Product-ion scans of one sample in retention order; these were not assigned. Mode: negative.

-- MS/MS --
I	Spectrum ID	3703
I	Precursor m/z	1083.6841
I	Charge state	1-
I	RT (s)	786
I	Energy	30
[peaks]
78.9591 | 6,
224.0698 | 8,
279.2328 | 100,
280.2377 | 6,
504.3100 | 64,
507.9147 | 4,
564.3329 | 43,
772.6484 | 5,
786.3445 | 5

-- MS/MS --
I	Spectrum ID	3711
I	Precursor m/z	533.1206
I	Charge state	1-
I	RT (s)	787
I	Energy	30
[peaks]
70.1005 | 14,
96.9598 | 19,
103.0401 | 34,
263.0304 | 38,
327.0674 | 24,
387.0829 | 25,
407.0910 | 100,
427.0968 | 23,
483.7626 | 20,
533.1227 | 28

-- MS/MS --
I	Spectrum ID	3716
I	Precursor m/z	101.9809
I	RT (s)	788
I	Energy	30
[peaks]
55.6784 | 100,
58.4495 | 77,
89.9749 | 77,
94.0734 | 70

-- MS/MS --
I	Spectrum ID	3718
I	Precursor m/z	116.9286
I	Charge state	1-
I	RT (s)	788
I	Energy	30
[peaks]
53.7593 | 13,
55.1998 | 15,
61.7473 | 14,
67.8497 | 27,
67.8536 | 100,
97.4359 | 31,
97.4427 | 49,
113.6714 | 14

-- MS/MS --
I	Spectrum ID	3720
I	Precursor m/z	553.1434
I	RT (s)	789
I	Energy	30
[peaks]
85.1205 | 19,
223.9839 | 18,
346.8496 | 18,
553.1444 | 100

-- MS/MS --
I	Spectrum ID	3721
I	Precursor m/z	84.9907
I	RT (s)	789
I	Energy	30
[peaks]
70.6252 | 100,
76.1778 | 80

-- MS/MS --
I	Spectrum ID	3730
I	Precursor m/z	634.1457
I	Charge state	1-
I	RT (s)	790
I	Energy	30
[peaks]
61.9884 | 100,
145.0294 | 18

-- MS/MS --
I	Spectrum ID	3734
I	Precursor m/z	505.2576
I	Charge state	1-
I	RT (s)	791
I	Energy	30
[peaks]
78.9588 | 8,
89.0279 | 6,
94.9618 | 6,
152.9956 | 28,
223.1020 | 6,
223.8216 | 5,
277.2170 | 100,
279.2332 | 15,
280.2358 | 41,
311.0733 | 6,
424.8598 | 6,
452.9088 | 6,
505.2556 | 69

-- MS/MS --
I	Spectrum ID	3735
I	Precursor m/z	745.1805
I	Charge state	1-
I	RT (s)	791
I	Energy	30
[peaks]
73.0414 | 32,
78.9591 | 27,
131.1226 | 28,
134.8430 | 29,
139.8282 | 31,
251.2332 | 36,
261.2415 | 34,
391.7170 | 32,
559.1270 | 48,
564.2480 | 31,
745.1785 | 100

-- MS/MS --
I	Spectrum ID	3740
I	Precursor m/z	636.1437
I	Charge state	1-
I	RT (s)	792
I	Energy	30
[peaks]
84.0090 | 100

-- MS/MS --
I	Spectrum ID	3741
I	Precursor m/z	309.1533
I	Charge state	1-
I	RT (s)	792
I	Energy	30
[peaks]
148.0528 | 82,
179.0171 | 9,
180.0426 | 100,
309.1525 | 26

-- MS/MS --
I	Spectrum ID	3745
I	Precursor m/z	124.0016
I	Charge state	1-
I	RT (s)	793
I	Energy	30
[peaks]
55.9628 | 87,
63.5854 | 87,
66.1155 | 100,
67.7427 | 78,
72.3232 | 89,
81.9243 | 83,
98.0080 | 94,
115.3811 | 98

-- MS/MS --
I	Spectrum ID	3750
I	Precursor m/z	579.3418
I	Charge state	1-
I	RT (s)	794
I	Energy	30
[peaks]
51.9428 | 17,
66.9601 | 17,
67.9998 | 76,
68.0038 | 25,
78.9589 | 39,
84.0090 | 15,
96.9691 | 17,
125.0007 | 27,
152.9956 | 70,
224.9057 | 15,
255.2330 | 100,
409.2372 | 62,
435.2510 | 26,
530.1385 | 15

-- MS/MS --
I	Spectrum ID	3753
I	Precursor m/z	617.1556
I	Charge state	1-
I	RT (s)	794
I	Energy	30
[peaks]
265.9494 | 12,
617.1563 | 100

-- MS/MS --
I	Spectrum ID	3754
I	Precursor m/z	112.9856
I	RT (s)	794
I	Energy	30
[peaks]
52.1301 | 88,
53.7508 | 75,
70.9777 | 100,
75.9338 | 85,
97.2959 | 88,
108.8506 | 81

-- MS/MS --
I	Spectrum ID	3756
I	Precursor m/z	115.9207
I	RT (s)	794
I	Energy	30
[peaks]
99.7055 | 100

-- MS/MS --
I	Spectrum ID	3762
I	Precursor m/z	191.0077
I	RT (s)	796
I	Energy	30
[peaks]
56.9958 | 12,
58.9590 | 4,
61.9882 | 3,
87.9252 | 7,
102.9486 | 100,
103.9202 | 3,
146.9385 | 33

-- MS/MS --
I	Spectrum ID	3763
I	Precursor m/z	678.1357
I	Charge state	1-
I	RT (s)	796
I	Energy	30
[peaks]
61.9883 | 100,
78.9590 | 4,
140.0116 | 5

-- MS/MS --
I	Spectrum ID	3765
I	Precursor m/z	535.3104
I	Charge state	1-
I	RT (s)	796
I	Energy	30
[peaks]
96.9600 | 2,
101.0849 | 1,
252.0303 | 1,
255.2325 | 1,
535.3098 | 100

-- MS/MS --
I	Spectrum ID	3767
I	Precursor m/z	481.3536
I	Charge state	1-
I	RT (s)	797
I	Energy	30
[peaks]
56.9282 | 14,
60.0235 | 10,
67.9623 | 100,
253.2184 | 22,
256.2361 | 47,
273.3138 | 13,
445.4814 | 12,
481.3577 | 66

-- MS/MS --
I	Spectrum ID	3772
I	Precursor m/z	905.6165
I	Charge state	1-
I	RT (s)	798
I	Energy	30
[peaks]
78.9591 | 5,
196.0383 | 7,
255.2329 | 90,
256.2361 | 12,
452.2782 | 100,
453.2819 | 16

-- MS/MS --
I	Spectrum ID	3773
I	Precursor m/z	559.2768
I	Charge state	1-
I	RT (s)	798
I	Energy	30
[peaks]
78.9590 | 47,
140.0118 | 12,
152.9958 | 4,
161.9942 | 5,
180.0049 | 4,
196.0379 | 100,
234.0157 | 6,
236.0305 | 42,
280.0222 | 8,
474.2601 | 57

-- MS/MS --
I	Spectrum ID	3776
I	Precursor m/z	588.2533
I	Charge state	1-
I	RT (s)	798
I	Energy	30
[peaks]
78.9589 | 5,
112.9856 | 4,
139.1093 | 3,
140.0124 | 4,
155.0923 | 3,
196.0384 | 13,
255.2330 | 100,
256.2375 | 4,
452.2790 | 39,
453.2853 | 4,
520.2662 | 29

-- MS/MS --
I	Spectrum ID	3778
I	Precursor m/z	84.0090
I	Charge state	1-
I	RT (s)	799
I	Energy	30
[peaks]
61.5486 | 23,
67.8481 | 87,
67.8523 | 100,
72.4244 | 21,
77.0369 | 27

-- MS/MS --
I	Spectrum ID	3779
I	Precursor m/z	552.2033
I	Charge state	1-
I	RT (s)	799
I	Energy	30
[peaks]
78.9590 | 71,
141.9602 | 8,
152.9963 | 31,
179.8909 | 10,
196.0385 | 12,
196.8953 | 12,
244.0626 | 7,
251.9752 | 7,
255.2333 | 21,
267.2330 | 7,
267.9693 | 9,
285.9786 | 15,
508.2117 | 16,
552.2046 | 100

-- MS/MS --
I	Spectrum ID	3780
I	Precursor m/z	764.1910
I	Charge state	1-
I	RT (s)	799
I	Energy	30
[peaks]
84.0091 | 100,
559.1152 | 6,
579.1168 | 5

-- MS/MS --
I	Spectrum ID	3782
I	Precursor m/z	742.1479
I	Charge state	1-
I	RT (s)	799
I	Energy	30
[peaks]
61.9884 | 100

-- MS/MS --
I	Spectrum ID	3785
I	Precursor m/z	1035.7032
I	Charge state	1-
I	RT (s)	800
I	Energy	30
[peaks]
78.9590 | 4,
224.0694 | 9,
255.2327 | 100,
256.2362 | 7,
480.3092 | 64,
481.3125 | 7,
540.3306 | 45,
541.3334 | 5

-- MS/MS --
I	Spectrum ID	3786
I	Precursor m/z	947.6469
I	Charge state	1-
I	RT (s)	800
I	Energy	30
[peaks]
78.9588 | 5,
196.0378 | 9,
255.2328 | 100,
255.2599 | 4,
256.2361 | 9,
452.2783 | 79,
453.2836 | 13

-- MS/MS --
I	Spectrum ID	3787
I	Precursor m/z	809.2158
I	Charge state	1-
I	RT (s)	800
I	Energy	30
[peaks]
102.0813 | 15,
148.0535 | 13,
223.2135 | 15,
352.0244 | 14,
540.9212 | 17,
675.1025 | 15,
809.2178 | 100

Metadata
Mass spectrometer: Thermo Scientific Q Exactive Plus
Accession: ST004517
